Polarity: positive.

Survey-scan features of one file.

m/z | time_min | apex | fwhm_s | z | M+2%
675.375 | 3.53 | 2.5e3 | 2 | 3 | -
118.064 | 3.54 | 6.0e3 | 4 | - | -
763.431 | 3.54 | 3.7e3 | 2 | 2 | -
282.907 | 3.54 | 3.6e3 | 6 | - | -
828.051 | 3.54 | 2.5e3 | 3 | - | -
882.892 | 3.54 | 3.5e3 | 2 | 2 | -
219.899 | 3.54 | 2.9e3 | 4 | - | -
193.130 | 3.54 | 2.4e3 | 2 | - | -
690.378 | 3.54 | 2.3e3 | 3 | - | -
601.581 | 3.55 | 2.7e3 | 2 | 3 | -
712.048 | 3.55 | 1.5e4 | 2 | 3 | -
118.122 | 3.55 | 6.3e3 | 4 | - | -
686.160 | 3.56 | 3.7e3 | 2 | - | -
678.572 | 3.56 | 1.5e4 | 2 | - | -
678.773 | 3.56 | 1.5e4 | 2 | - | -
847.963 | 3.56 | 1.4e4 | 2 | 2 | -
848.214 | 3.56 | 1.2e4 | 2 | - | -
678.976 | 3.56 | 9.9e3 | 2 | - | -
678.370 | 3.56 | 8.0e3 | 2 | - | -
847.710 | 3.56 | 6.8e3 | 3 | 1 | -
648.768 | 3.56 | 4.9e3 | 2 | 2 | -
686.361 | 3.56 | 4.8e3 | 2 | - | -
679.174 | 3.56 | 4.7e3 | 2 | - | -
816.602 | 3.56 | 4.0e3 | 2 | - | -
816.399 | 3.56 | 3.9e3 | 3 | - | -
816.797 | 3.56 | 3.3e3 | 3 | - | -
857.445 | 3.56 | 2.7e3 | 3 | 2 | -
685.964 | 3.56 | 2.6e3 | 2 | - | -
689.887 | 3.56 | 2.4e3 | 3 | - | -
976.729 | 3.57 | 4.2e3 | 3 | - | -
976.477 | 3.57 | 3.7e3 | 3 | 2 | -
817.009 | 3.57 | 2.4e3 | 2 | - | -
271.916 | 3.57 | 2.7e3 | 4 | - | -
815.440 | 3.57 | 2.5e3 | 4 | - | -
608.302 | 3.57 | 2.4e3 | 2 | 3 | -
298.040 | 3.58 | 2.5e3 | 2 | - | -
272.933 | 3.58 | 9.4e3 | 13 | - | -
209.201 | 3.58 | 2.9e3 | 3 | - | -
176.553 | 3.59 | 3.0e3 | 166 | - | -
219.896 | 3.59 | 3.0e3 | 6 | - | -
695.882 | 3.60 | 9.9e3 | 2 | 2 | -
714.853 | 3.60 | 4.1e3 | 2 | 2 | -
706.877 | 3.60 | 3.5e3 | 2 | 2 | -
970.422 | 3.60 | 2.9e3 | 2 | 2 | -
476.906 | 3.61 | 4.1e3 | 2 | - | -
613.343 | 3.61 | 3.4e3 | 2 | 2 | -
825.445 | 3.61 | 1.0e4 | 2 | 1 | 13
236.168 | 3.61 | 5.5e3 | 4 | 1 | -
417.077 | 3.61 | 3.8e3 | 4 | - | -
282.907 | 3.61 | 3.6e3 | 3 | - | -
271.916 | 3.62 | 2.6e3 | 2 | - | -
149.059 | 3.62 | 1.9e4 | 2 | 1 | -
217.104 | 3.62 | 8.4e3 | 3 | - | -
118.064 | 3.62 | 7.4e3 | 4 | - | -
199.131 | 3.62 | 6.5e3 | 2 | - | -
295.049 | 3.62 | 5.8e3 | 2 | - | -
646.323 | 3.63 | 6.9e3 | 3 | 2 | -
861.429 | 3.63 | 3.1e3 | 3 | 3 | -
703.576 | 3.63 | 2.9e3 | 19 | - | -
646.575 | 3.64 | 1.0e4 | 3 | 2 | -
312.152 | 3.64 | 2.5e3 | 2 | - | -
736.653 | 3.64 | 3.5e3 | 2 | - | -
736.396 | 3.65 | 2.9e3 | 2 | 2 | -
156.040 | 3.65 | 5.1e3 | 175 | - | -
788.931 | 3.65 | 4.8e3 | 2 | - | -
768.422 | 3.65 | 3.6e3 | 3 | - | -
788.684 | 3.65 | 3.4e3 | 2 | 2 | -
331.202 | 3.66 | 4.5e3 | 3 | - | -
768.259 | 3.66 | 2.4e3 | 3 | 3 | -
921.702 | 3.66 | 2.3e3 | 3 | - | -
921.905 | 3.66 | 3.0e3 | 2 | - | -
245.914 | 3.68 | 2.3e3 | 8 | - | -
892.266 | 3.68 | 2.3e3 | 3 | - | -
737.402 | 3.68 | 1.2e4 | 2 | - | -
884.680 | 3.68 | 1.2e4 | 2 | - | -
884.883 | 3.68 | 1.1e4 | 3 | - | -
884.481 | 3.68 | 9.9e3 | 2 | 1 | -
737.238 | 3.68 | 9.7e3 | 3 | 3 | -
885.081 | 3.68 | 8.2e3 | 2 | - | -
884.279 | 3.68 | 4.1e3 | 2 | 1 | -
236.999 | 3.68 | 3.2e3 | 59 | - | -
743.724 | 3.68 | 2.5e3 | 3 | 3 | -
249.918 | 3.68 | 2.3e3 | 16 | - | -
737.066 | 3.69 | 4.5e3 | 3 | 1 | -
282.907 | 3.70 | 3.7e3 | 3 | - | -
239.966 | 3.71 | 1.1e4 | 22 | - | -
814.837 | 3.73 | 3.6e3 | 3 | - | -
815.036 | 3.73 | 3.0e3 | 2 | - | -
814.639 | 3.73 | 2.7e3 | 2 | - | -
218.974 | 3.73 | 2.4e3 | 10 | - | -
819.115 | 3.73 | 2.5e3 | 2 | 3 | -
218.151 | 3.74 | 4.4e3 | 145 | - | -
257.979 | 3.74 | 6.7e3 | 9 | - | -
271.916 | 3.75 | 2.4e3 | 10 | - | -
671.038 | 3.75 | 2.3e3 | 2 | 3 | -
271.920 | 3.76 | 2.4e3 | 8 | - | -
326.083 | 3.76 | 1.4e4 | 3 | 1 | 30
264.121 | 3.76 | 6.7e3 | 3 | - | -
837.453 | 3.76 | 2.9e3 | 2 | - | -
837.252 | 3.76 | 2.4e3 | 2 | - | -
892.993 | 3.77 | 3.4e3 | 5 | - | -
914.294 | 3.77 | 1.9e4 | 3 | - | -
761.746 | 3.77 | 1.5e4 | 2 | 3 | -
914.496 | 3.77 | 1.3e4 | 3 | - | -
761.580 | 3.77 | 7.3e3 | 3 | 1 | -
913.691 | 3.77 | 6.4e3 | 3 | - | -
768.236 | 3.77 | 5.0e3 | 3 | - | -
853.460 | 3.77 | 4.8e3 | 2 | - | -
921.681 | 3.77 | 4.2e3 | 3 | - | -
853.660 | 3.77 | 3.9e3 | 2 | - | -
853.861 | 3.77 | 3.1e3 | 2 | - | -
768.574 | 3.77 | 2.9e3 | 3 | - | -
249.918 | 3.77 | 2.4e3 | 18 | - | -
913.893 | 3.78 | 1.7e4 | 3 | 1 | -
762.248 | 3.78 | 1.2e4 | 3 | - | -
914.693 | 3.78 | 8.2e3 | 2 | - | -
853.258 | 3.78 | 3.7e3 | 3 | - | -
768.071 | 3.78 | 3.1e3 | 3 | 3 | -
921.476 | 3.78 | 2.8e3 | 3 | - | -
922.086 | 3.78 | 2.6e3 | 3 | - | -
921.883 | 3.78 | 3.8e3 | 3 | - | -
56.966 | 3.79 | 2.3e3 | 182 | - | -
385.147 | 3.79 | 1.1e4 | 3 | 1 | -
665.137 | 3.79 | 2.9e3 | 3 | - | -
401.115 | 3.79 | 2.4e3 | 2 | - | -
664.937 | 3.80 | 2.7e3 | 2 | - | -
827.849 | 3.80 | 2.9e3 | 3 | - | -
245.917 | 3.81 | 2.4e3 | 5 | - | -
282.907 | 3.82 | 3.7e3 | 8 | - | -
204.176 | 3.82 | 3.6e3 | 3 | - | -
843.860 | 3.82 | 2.3e3 | 2 | - | -
844.452 | 3.83 | 5.0e3 | 2 | - | -
844.250 | 3.83 | 4.9e3 | 2 | - | -
844.051 | 3.83 | 4.6e3 | 2 | - | -
871.971 | 3.83 | 4.3e3 | 2 | 2 | -
398.762 | 3.83 | 4.0e3 | 24 | - | -
676.797 | 3.83 | 3.8e3 | 2 | 2 | -
872.230 | 3.83 | 3.6e3 | 2 | - | -
657.826 | 3.83 | 3.0e3 | 2 | 2 | -
844.654 | 3.83 | 2.7e3 | 3 | - | -
315.178 | 3.83 | 4.1e3 | 3 | - | -
782.565 | 3.83 | 3.5e3 | 11 | - | -
758.568 | 3.84 | 1.3e4 | 22 | 1 | -
807.438 | 3.84 | 4.0e3 | 2 | - | -
807.643 | 3.84 | 3.6e3 | 2 | - | -
807.840 | 3.84 | 3.1e3 | 2 | - | -
892.984 | 3.85 | 2.6e3 | 3 | 2 | -
389.252 | 3.85 | 2.8e3 | 4 | - | -
866.670 | 3.85 | 2.5e3 | 2 | - | -
732.554 | 3.86 | 4.1e3 | 21 | - | -
882.734 | 3.86 | 2.8e3 | 4 | - | -
950.792 | 3.86 | 2.7e3 | 3 | - | -
784.583 | 3.87 | 5.8e3 | 23 | - | -
782.571 | 3.87 | 4.3e3 | 3 | - | -
734.465 | 3.87 | 3.9e3 | 4 | - | -
787.599 | 3.88 | 2.4e3 | 7 | - | -
714.717 | 3.89 | 7.9e3 | 3 | 3 | -
176.971 | 3.89 | 2.4e3 | 75 | - | -
803.419 | 3.89 | 3.8e3 | 2 | 1 | -
782.566 | 3.90 | 5.5e3 | 7 | - | -
780.552 | 3.90 | 6.2e3 | 11 | - | -
781.551 | 3.93 | 3.1e3 | 10 | - | -
806.564 | 3.93 | 2.8e3 | 11 | - | -
908.746 | 3.93 | 3.2e3 | 2 | - | -
908.987 | 3.94 | 3.0e3 | 2 | - | -
760.580 | 3.94 | 5.4e3 | 15 | - | -
282.903 | 3.94 | 3.2e3 | 3 | - | -
806.574 | 3.95 | 2.3e3 | 5 | - | -
761.597 | 3.96 | 2.8e3 | 8 | - | -
841.880 | 3.97 | 2.4e3 | 2 | - | -
797.054 | 3.97 | 4.3e3 | 3 | - | -
785.586 | 3.98 | 5.0e3 | 4 | - | -
890.767 | 3.98 | 4.7e3 | 2 | - | -
787.608 | 3.98 | 3.2e3 | 2 | - | -
890.887 | 3.98 | 2.8e3 | 2 | - | -
946.502 | 3.98 | 2.7e3 | 3 | - | -
688.641 | 3.99 | 3.3e3 | 3 | - | -
376.146 | 4.00 | 1.9e4 | 2 | 1 | 29
760.586 | 4.00 | 5.2e3 | 6 | - | -
257.979 | 4.00 | 5.5e3 | 6 | - | -
786.598 | 4.00 | 4.8e3 | 23 | - | -
757.460 | 4.00 | 4.0e3 | 3 | - | -
282.903 | 4.01 | 3.3e3 | 3 | - | -
188.919 | 4.01 | 1.1e4 | 1 | - | -
194.153 | 4.01 | 9.2e3 | 52 | - | -
280.098 | 4.01 | 6.9e3 | 3 | - | -
229.142 | 4.01 | 3.3e3 | 8 | - | -
257.975 | 4.04 | 5.3e3 | 2 | - | -
298.040 | 4.04 | 2.4e3 | 5 | - | -
810.598 | 4.05 | 2.6e3 | 17 | - | -
602.983 | 4.05 | 2.9e3 | 2 | - | -
282.907 | 4.06 | 3.2e3 | 3 | - | -
611.787 | 4.06 | 2.4e3 | 2 | - | -
612.782 | 4.06 | 2.5e3 | 1 | - | -
620.591 | 4.07 | 2.7e3 | 2 | 1 | -
257.979 | 4.07 | 5.2e3 | 2 | - | -
629.598 | 4.07 | 2.7e3 | 2 | - | -
629.399 | 4.08 | 3.1e3 | 2 | - | -
638.403 | 4.08 | 2.9e3 | 2 | - | -
630.392 | 4.08 | 2.4e3 | 2 | - | -
